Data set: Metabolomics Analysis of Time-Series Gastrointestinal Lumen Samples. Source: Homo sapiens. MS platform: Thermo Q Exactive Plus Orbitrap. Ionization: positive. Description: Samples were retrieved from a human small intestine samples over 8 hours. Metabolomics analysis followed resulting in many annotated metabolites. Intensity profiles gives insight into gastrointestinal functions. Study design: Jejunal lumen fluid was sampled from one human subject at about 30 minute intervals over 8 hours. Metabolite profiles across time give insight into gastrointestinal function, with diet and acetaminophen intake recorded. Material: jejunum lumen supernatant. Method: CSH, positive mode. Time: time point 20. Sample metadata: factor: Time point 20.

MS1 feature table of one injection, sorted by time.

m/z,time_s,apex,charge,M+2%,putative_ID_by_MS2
214.1015,77,7.9e5,-,-,
466.2949,78,6.5e6,1,4,LPE 17:1; C22H44NO7P [M+H]+
488.2769,78,6.7e5,1,-,C22H44NO7P [M+Na]+
496.3419,79,2.5e6,1,5,LPC 16:0; C24H50NO7P [M+H]+
300.2911,79,6.9e5,1,-,
424.3438,81,8.0e5,1,-,C25H46NO4+
546.3579,84,6.1e5,1,5,LPC 20:3; C28H52NO7P [M+H]+
214.0810,87,9.0e5,-,-,
586.3118,87,7.6e5,1,-,
496.3418,87,9.7e7,1,5,LPC 16:0; C24H50NO7P [M+H]+
518.3239,87,9.4e6,1,5,
522.3576,87,6.2e6,1,5,C26H53NO7P+
1013.6597,87,1.2e6,1,17,C48H100N2NaO14P2+
124.0829,87,1.0e6,-,-,
124.0858,87,7.2e5,-,-,
534.2978,87,6.0e5,1,-,
141.0010,88,4.0e6,1,-,
139.1235,91,5.8e5,-,-,C8H15N2+
130.1596,92,1.8e6,-,-,C8H20N+
332.3326,94,3.3e6,1,3,C23H42N [M]+
375.3233,94,2.2e6,1,-,
522.3577,96,1.2e7,1,6,LPC 18:1; C26H52NO7P [M+H]+
544.3397,96,6.1e5,1,-,
400.3444,97,9.4e5,1,-,
354.3017,97,1.6e6,1,-,C21H40NO3+
546.4024,97,1.4e6,1,6,
502.3759,98,3.3e6,1,6,
326.2703,98,1.5e6,1,-,C19H36NO3+
331.2257,98,1.2e6,1,-,
414.3230,98,1.4e7,1,4,C23H44NO5+
370.2967,98,1.3e7,1,3,C21H40NO4+
458.3495,98,8.2e6,1,5,
398.3281,98,5.0e6,1,2,
442.3544,98,3.3e6,1,4,C25H48NO5+
510.3575,98,2.5e6,1,5,
486.3810,98,1.2e6,1,6,
419.2784,98,8.8e5,1,-,
480.3105,98,8.0e5,1,-,
135.1021,98,5.9e5,-,-,
397.2964,99,1.5e6,1,3,
375.2521,99,1.1e6,1,-,
375.3233,101,2.4e6,1,4,
658.5464,101,6.3e5,1,10,
325.2363,102,2.2e6,1,1,
214.1024,102,8.1e5,-,-,
130.1596,103,2.0e6,-,-,C8H20N+
135.1021,105,6.1e5,-,-,
426.3595,107,2.4e6,1,5,CAR 18:1; C25H47NO4 [M+H]+
510.3575,108,4.3e7,1,5,
532.3396,108,3.2e6,1,5,
325.2362,108,1.8e6,1,-,
324.2910,109,8.7e5,1,-,
130.1597,117,2.1e6,-,-,C8H20N+
141.0010,125,3.7e6,-,-,
339.2519,125,6.2e5,1,-,
130.1597,127,2.1e6,-,-,C8H20N+
377.2677,127,1.9e6,1,4,
130.1596,131,2.3e6,-,-,C8H20N+
524.3733,134,2.3e7,1,5,LPC 18:0; C26H54NO7P [M+H]+
377.2677,134,1.8e6,1,2,
546.3554,134,1.5e6,1,6,LPC 18:0; C26H54NO7P [M+Na]+
482.3261,137,1.7e6,1,5,
360.3639,137,6.4e5,1,-,C25H46N [M]+
141.0010,139,4.2e6,-,-,
130.1597,139,2.3e6,-,-,C8H20N+
369.3853,146,6.3e5,1,-,C23H49N2O+
135.1021,151,6.1e5,-,-,
130.1597,152,2.3e6,-,-,C8H20N+
353.2676,152,3.5e6,1,3,
691.5323,153,1.3e6,1,8,
714.6086,153,1.1e6,1,8,
331.2856,153,7.9e5,1,-,
288.9232,153,6.2e5,-,-,
214.0810,154,8.2e5,-,-,
130.1598,155,2.4e6,-,-,C8H20N+
679.4211,161,8.4e5,1,11,
139.1235,161,5.8e5,-,-,C8H15N2+
353.2677,162,3.6e6,1,3,
214.1020,163,8.7e5,1,-,
379.2834,165,3.3e6,1,3,
357.3013,165,6.3e5,1,-,C21H40O4 [M+H]+
139.1235,168,6.1e5,1,-,C8H15N2+
419.2785,168,7.9e5,1,-,
496.4227,168,7.1e5,1,-,
743.5640,171,9.9e5,1,15,
379.2834,172,7.4e6,1,3,
141.0010,172,4.5e6,-,-,
357.3014,172,1.2e6,1,-,MG 18:1; C21H40O4 [M+H]+
374.3279,172,1.0e6,1,-,C21H40O4 [M+NH4]+
447.2712,172,6.4e5,1,-,
431.3860,175,1.2e7,1,4,C24H51N2O4+
228.1969,175,4.1e6,1,-,C13H26NO2+
408.3101,175,4.1e6,1,4,
226.1811,175,2.1e6,1,-,C13H24NO2+
473.4333,175,1.7e6,1,6,
250.1789,175,1.3e6,1,-,
430.3658,175,1.2e6,1,-,
487.4489,175,1.2e6,1,6,
270.2439,175,1.2e6,1,-,C16H32NO2+
135.1021,176,5.9e5,-,-,
379.2834,177,9.6e5,-,-,
288.9233,178,6.1e5,-,-,
367.2834,179,1.4e6,1,-,
214.0810,180,7.9e5,-,-,
139.1236,180,6.0e5,-,-,C8H15N2+
430.3658,183,7.1e5,-,-,
250.1789,183,6.9e5,-,-,
431.3860,183,1.2e7,1,3,
228.1968,183,4.8e6,1,-,C13H26NO2+
408.3100,183,4.7e6,1,3,
244.1918,183,2.1e6,1,-,C13H26NO3+
473.4332,183,1.9e6,1,-,
487.4488,183,1.4e6,1,-,
226.1811,183,1.4e6,-,-,
270.2438,183,8.9e5,1,-,
459.4174,183,5.9e5,1,-,
435.2710,184,1.3e6,1,-,
214.1023,184,9.5e5,-,-,
367.2833,184,4.4e7,1,3,
345.3013,184,1.4e7,1,3,
362.3279,184,6.4e6,1,3,
327.2906,184,5.0e6,1,-,C20H39O3+
714.6086,184,4.8e6,1,10,
711.5775,184,4.4e6,1,10,
719.5637,184,3.9e6,1,12,
741.5457,184,3.8e6,1,9,
742.6399,184,1.9e6,1,13,
713.6116,184,1.1e6,-,-,
718.5669,184,9.0e5,-,-,
253.2537,184,8.6e5,-,-,
740.5490,184,8.5e5,-,-,
554.4649,186,6.1e5,-,-,
510.4384,187,6.7e5,-,-,C27H60NO7+
226.9523,188,9.2e5,1,-,
466.4123,188,6.2e5,1,-,
141.0010,189,4.5e6,-,-,
130.1596,190,4.6e6,-,-,C8H20N+
149.0239,190,8.0e5,-,-,C8H5O3+
284.2960,191,2.1e6,1,-,
557.2699,191,6.5e5,1,-,
214.1502,191,6.2e5,-,-,
381.3014,192,4.0e7,1,4,C23H41O4+
489.2817,192,3.9e6,1,5,
474.3151,192,1.2e6,1,-,
479.2530,192,1.0e6,1,38,
421.2938,192,1.1e8,1,4,
819.5994,192,5.3e6,1,18,
399.3120,192,5.0e6,1,4,C23H43O5+
141.0009,192,5.0e6,1,-,
214.0326,192,7.3e5,-,-,
140.0687,192,5.9e5,-,-,
416.3387,193,1.2e8,1,4,C23H46NO5+
339.2907,193,1.3e7,1,3,C21H39O3+
437.2680,193,3.4e6,1,7,
149.0239,193,2.5e6,-,-,C8H5O3+
845.5966,193,8.2e5,1,-,
444.3700,194,8.0e6,1,-,
500.4328,194,1.2e6,1,-,
214.1021,194,9.9e5,-,-,
486.4171,194,9.8e5,1,-,
135.1021,195,6.1e5,-,-,
336.2910,196,8.2e5,1,-,C21H38NO2+
310.3116,196,5.9e5,1,-,
489.2819,197,9.1e5,-,-,
140.0687,197,6.7e5,-,-,
149.0239,198,5.0e6,-,-,C8H5O3+
327.2283,198,2.2e6,1,-,
236.1686,198,7.8e5,1,-,
402.3956,198,9.0e5,1,-,
379.3197,198,7.5e5,1,-,
280.2647,198,6.7e5,1,-,
449.2866,199,1.0e6,1,-,
381.2990,199,2.7e6,1,-,
214.1476,200,7.0e5,-,-,
141.0010,200,5.6e6,1,-,
135.1021,205,6.1e5,-,-,
409.3304,209,6.8e5,-,-,
391.2857,210,1.4e8,1,4,
436.3437,210,8.6e7,1,5,
413.2677,210,3.6e7,1,3,
149.0239,210,2.8e7,1,-,C8H5O3+
478.3909,210,2.8e7,1,6,C29H52NO4+
492.4066,210,2.0e7,1,7,
803.5467,210,1.7e7,1,14,
464.3752,210,5.4e6,1,5,
141.0009,210,4.8e6,1,-,
435.3234,210,3.7e6,-,-,
429.2418,210,2.8e6,1,9,
279.1602,210,2.8e6,1,-,
422.3280,210,1.8e6,1,-,C25H44NO4+
214.1024,210,1.0e6,-,-,
167.0344,210,8.6e5,-,-,
798.5914,210,8.4e5,1,-,
121.0288,210,7.9e5,-,-,
130.1596,211,5.1e6,-,-,C8H20N+
450.3594,211,1.2e6,1,-,
610.4335,211,7.7e5,1,-,C34H60NO8+
139.1235,211,7.3e5,-,-,C8H15N2+
371.3171,213,1.9e6,1,-,Di(2-ethylhexyl) adipate; C22H42O4 [M+H]+
416.3750,213,1.5e6,1,-,
360.3273,214,1.4e6,1,-,C24H42NO+
141.0010,214,4.9e6,-,-,
636.4628,214,2.8e6,1,8,C33H67NO8P+
214.0346,214,6.0e5,-,-,
368.4265,219,1.3e6,1,-,
149.0239,220,2.8e6,-,-,C8H5O3+
214.1027,223,1.1e6,1,-,
149.0239,225,4.0e6,-,-,C8H5O3+
383.4010,225,2.9e6,1,-,
504.3620,225,1.1e6,1,-,
546.4092,225,9.4e5,1,-,
476.3307,225,8.4e5,1,-,
560.4251,225,8.0e5,1,-,
338.3431,225,2.1e7,1,3,C22H44NO+
360.3250,225,5.7e6,1,3,
675.6789,225,2.6e6,1,12,C44H87N2O2+
697.6610,225,8.2e5,1,-,
135.1021,225,7.1e5,-,-,
393.2917,225,6.1e5,-,-,
429.2418,228,1.0e6,1,-,
135.1021,234,6.5e5,-,-,
441.2992,235,1.0e6,1,5,
419.3172,236,1.1e6,1,-,
939.6001,241,1.4e6,1,16,
955.5740,241,1.0e6,1,25,
934.6447,241,7.9e5,1,24,
214.1497,242,6.0e5,-,-,
139.1235,245,6.5e5,1,-,C8H15N2+
388.3589,245,1.6e6,1,2,C26H46NO+
159.0117,245,8.6e5,-,-,
139.1235,257,6.0e5,-,-,C8H15N2+
502.4486,260,8.8e6,1,6,
439.3798,260,5.7e6,1,4,C27H51O4+
558.5117,260,2.1e6,1,9,
547.3605,260,1.7e6,1,6,
544.4959,260,1.7e6,1,-,
457.3905,260,1.2e6,1,-,
214.1475,260,6.4e5,-,-,
479.3727,261,3.3e7,1,5,
474.4174,261,1.6e7,1,5,DG 24:0; C27H52O5 [M+NH4]+
935.7566,261,8.8e6,1,18,
257.2122,261,5.4e6,1,-,C15H29O3+
149.0239,261,1.9e6,1,-,C8H5O3+
495.3467,261,1.9e6,1,-,
447.3486,261,7.1e5,1,-,
869.6519,262,6.7e5,1,-,
159.0117,263,9.0e5,-,-,
214.1460,269,6.3e5,1,-,
149.0239,270,1.3e6,-,-,C8H5O3+
214.1025,273,1.0e6,-,-,
214.0330,273,7.1e5,1,-,
553.3922,276,6.1e5,1,-,
149.0239,277,1.4e6,-,-,C8H5O3+
788.6314,286,5.9e5,1,15,
512.5059,287,6.4e5,-,-,C32H66NO3+
429.2419,287,7.3e5,-,-,
376.3970,294,2.1e6,1,5,
706.5414,294,6.2e5,1,7,
214.1023,295,1.1e6,-,-,
369.3530,295,3.3e6,1,5,C27H45+
149.0240,295,2.0e6,1,-,C8H5O3+
214.0341,296,6.4e5,-,-,
214.1457,297,6.2e5,-,-,
214.1496,299,6.3e5,1,-,
226.9523,300,1.6e6,-,-,
413.2679,300,5.7e6,-,-,
429.2418,300,7.6e5,1,5,
139.1235,300,6.6e5,-,-,C8H15N2+
135.1021,302,6.8e5,1,-,
414.2713,303,1.4e6,1,-,
288.9232,303,6.0e5,-,-,
807.5634,307,2.7e6,1,10,
755.5497,307,8.0e5,1,16,
875.5515,307,6.1e5,1,-,
717.5935,308,8.9e7,1,11,
739.5753,308,2.1e7,1,9,C40H81N2O6P [M+Na]+
141.0010,308,5.0e6,-,-,
740.0769,308,1.9e6,1,-,
179.3950,308,9.3e5,-,-,
1456.1609,309,2.1e6,1,49,
1097.8698,309,9.9e5,2,-,
773.5698,309,6.2e5,2,-,
214.1469,309,6.5e5,-,-,
536.1676,310,1.7e6,1,33,
214.1492,314,6.1e5,-,-,
135.1021,317,5.9e5,-,-,
214.0320,318,6.4e5,-,-,
413.2679,320,5.6e6,1,-,
429.2419,320,7.5e5,-,-,
214.1020,325,1.0e6,-,-,
139.1235,325,6.9e5,-,-,C8H15N2+
214.1496,326,6.9e5,-,-,
362.9278,327,5.9e5,-,-,
226.9524,327,1.5e6,-,-,
795.5158,331,1.6e6,1,-,
540.5375,331,1.3e6,1,4,C34H70NO3+
158.0277,332,1.6e7,-,-,
734.5725,333,2.1e6,1,11,
852.6727,333,7.3e5,1,19,
1502.0956,333,6.4e5,1,53,
838.6572,333,6.3e5,1,18,
579.5370,333,2.2e7,1,8,C37H71O4+
768.5782,333,2.0e7,1,11,PG 34:0; C40H79O10P [M+NH4]+
751.5516,333,5.3e6,1,11,
773.5335,333,3.9e6,1,13,
796.6098,333,2.1e6,1,15,
520.4745,333,9.4e5,1,-,
236.1685,333,6.3e5,1,-,
149.0239,334,2.0e6,-,-,C8H5O3+
492.4423,334,2.1e6,1,-,C31H58NO3+
214.1019,334,1.0e6,1,-,
135.1021,334,6.6e5,-,-,
1194.8240,335,1.7e6,1,34,
1222.8526,335,1.2e6,1,35,
760.5883,335,1.0e6,1,12,C42H82NO8P [M+H]+
141.0010,336,5.2e6,-,-,
149.0239,336,1.6e6,1,-,C8H5O3+
1199.7796,336,7.9e5,1,24,
139.1235,340,6.7e5,-,-,C8H15N2+
560.5038,343,1.2e6,1,8,
538.5217,343,8.4e5,1,-,Cer 34:1;O2; C34H67NO3 [M+H]+
214.0312,343,6.2e5,-,-,
141.0010,343,4.9e6,-,-,
214.1011,345,9.8e5,1,-,
610.1869,348,9.6e5,1,41,
214.0354,348,6.1e5,-,-,
362.9277,351,6.6e5,1,-,
149.0239,352,1.5e6,-,-,C8H5O3+
692.4834,352,6.4e5,1,16,
587.3404,353,1.8e6,1,17,
762.5620,353,6.3e5,1,15,
430.9154,353,6.0e5,1,-,
159.0117,354,1.1e6,-,-,
537.3971,355,1.9e6,1,5,
149.0240,355,1.4e6,-,-,C8H5O3+
532.4418,355,8.8e5,1,-,
560.4734,355,8.0e5,-,-,
214.1023,356,1.1e6,1,-,
288.9232,356,6.3e5,-,-,
721.5635,357,1.1e6,1,14,
413.2679,359,6.1e6,1,-,
429.2419,359,8.1e5,1,-,
214.0362,360,6.2e5,-,-,
130.1596,362,8.0e6,-,-,C8H20N+
141.0009,363,5.6e6,-,-,
707.4939,363,3.3e6,-,-,
534.5263,363,3.2e6,1,9,Cer 35:1;O2; C35H69NO3 [M+H-H2O]+
694.4981,363,1.8e6,1,6,
722.5324,363,1.2e6,-,-,
191.1406,363,8.8e5,-,-,
187.6368,363,8.4e5,2,-,
1427.0246,363,7.5e5,1,-,
753.4247,363,7.1e5,-,-,
1325.9033,363,6.9e5,1,45,
663.4564,363,1.6e8,1,12,
764.5768,363,9.0e7,1,15,
680.4827,363,8.6e7,1,11,C42H67NO4P+
750.5612,363,8.6e7,1,14,
708.5142,363,6.1e7,1,12,
1342.9319,363,9.9e6,1,44,
736.5454,363,8.3e6,1,13,
778.5927,363,5.3e6,1,14,
1370.9630,363,5.0e6,1,53,
1347.8870,363,4.2e6,1,49,
165.8609,363,1.8e6,-,-,
1236.9673,363,1.5e6,1,33,
721.5096,363,1.4e6,-,-,
165.8654,363,1.1e6,2,-,
1413.0101,363,1.1e6,1,54,
170.1174,363,9.4e5,-,-,
607.3936,363,8.6e5,1,-,
1214.9865,363,6.4e5,1,55,
177.1252,363,5.9e5,-,-,
552.5370,364,9.9e6,1,9,Cer 35:1;O2; C35H69NO3 [M+H]+
166.1117,364,7.3e5,-,-,
152.0625,364,5.9e5,-,-,
327.0793,364,1.6e6,-,-,
706.4979,364,6.8e5,-,-,
251.0477,364,6.6e5,-,-,
214.0354,364,6.0e5,-,-,
685.4380,366,1.4e7,1,13,
574.5192,366,2.8e6,1,8,
139.1235,366,7.1e5,-,-,C8H15N2+
214.1470,366,7.1e5,-,-,
701.4125,366,1.1e6,1,20,
214.0324,369,7.3e5,-,-,
149.0239,370,1.4e6,-,-,C8H5O3+
135.1021,370,6.4e5,-,-,
139.1235,375,6.3e5,-,-,C8H15N2+
563.4672,377,7.5e5,1,-,
550.6309,378,1.3e6,1,8,
214.1473,378,7.1e5,-,-,
149.0239,380,1.5e6,-,-,C8H5O3+
214.0313,381,6.1e5,-,-,
214.0343,382,6.5e5,-,-,
159.0116,383,1.1e6,-,-,
684.2060,383,7.4e5,1,53,
764.5210,383,9.2e5,1,12,
720.5568,384,7.4e6,1,11,PE 34:0; C39H78NO8P [M+H]+
436.3438,384,6.0e6,1,5,C26H46NO4+
